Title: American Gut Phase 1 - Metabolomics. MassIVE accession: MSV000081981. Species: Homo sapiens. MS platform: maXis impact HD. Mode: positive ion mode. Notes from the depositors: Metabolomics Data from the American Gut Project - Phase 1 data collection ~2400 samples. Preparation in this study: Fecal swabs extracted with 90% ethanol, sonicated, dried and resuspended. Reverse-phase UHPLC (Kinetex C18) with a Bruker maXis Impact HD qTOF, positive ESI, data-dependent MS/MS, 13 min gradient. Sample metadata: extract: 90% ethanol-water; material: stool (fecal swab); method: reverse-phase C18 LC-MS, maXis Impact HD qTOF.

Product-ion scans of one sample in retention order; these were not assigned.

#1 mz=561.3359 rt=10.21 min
140.057/5
217.100/4
250.011/5
310.309/6
394.933/5
423.078/4
447.306/4
470.310/5
515.324/16
516.328/4
517.312/3
557.444/3
558.387/3
559.382/100
559.524/10

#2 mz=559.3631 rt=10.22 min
87.042/100
141.005/48
204.133/62
237.150/30
256.269/39
263.195/43
403.227/28
499.367/36
501.041/26
513.336/95
513.387/34
516.319/33
539.327/36
556.319/38
556.358/72
556.523/30
557.198/28

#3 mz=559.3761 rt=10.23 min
87.043/24
115.073/7
175.121/7
283.264/8
331.167/5
353.165/5
415.229/6
515.317/16
516.535/5
516.805/5
556.218/9
556.382/16
557.365/14
557.439/6
557.472/8
559.382/100

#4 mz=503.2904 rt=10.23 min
175.130/3
311.288/5
333.073/5
437.183/5
446.233/5
457.232/6
457.287/13
501.348/5
503.284/100

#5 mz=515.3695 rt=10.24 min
90.977/22
97.103/19
119.008/32
133.020/15
137.054/26
281.051/18
359.090/23
431.530/18
446.983/17
450.427/24
453.025/22
471.207/26
477.391/14
479.331/30
512.513/39
513.386/100
513.512/41

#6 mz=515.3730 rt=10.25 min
133.020/56
167.010/30
227.202/20
256.270/20
286.299/30
308.808/21
353.070/16
379.819/22
381.230/14
399.235/15
414.286/19
448.903/23
457.351/31
469.309/16
494.982/30
499.815/23
512.430/14
512.529/19
513.392/100
513.443/48
513.503/14

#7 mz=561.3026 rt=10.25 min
90.977/8
124.088/25
245.147/8
281.295/7
282.281/15
310.296/8
327.348/8
411.245/7
497.198/6
499.142/6
503.346/5
515.272/6
515.324/26
527.345/13
557.367/10
559.320/17
559.388/100
559.525/36

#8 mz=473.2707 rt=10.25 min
303.188/5
403.208/5
411.126/7
426.229/5
432.973/6
471.234/9
471.325/100

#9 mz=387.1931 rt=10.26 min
341.191/19
385.195/7
385.253/28
387.196/100

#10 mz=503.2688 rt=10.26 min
240.963/40
244.980/35
302.104/54
438.199/24
457.267/96
458.259/50
459.288/26
461.795/53
477.996/31
501.229/59
501.337/100
501.768/38

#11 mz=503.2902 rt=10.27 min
87.040/38
109.101/43
292.264/29
390.079/36
399.244/22
438.220/57
445.250/29
457.271/100
459.295/26
500.339/31
501.186/21
501.307/22
501.344/84
501.394/51

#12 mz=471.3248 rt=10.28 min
83.048/11
293.141/6
334.093/14
361.795/5
400.941/6
404.978/11
409.157/5
425.293/6
468.339/16
471.325/100
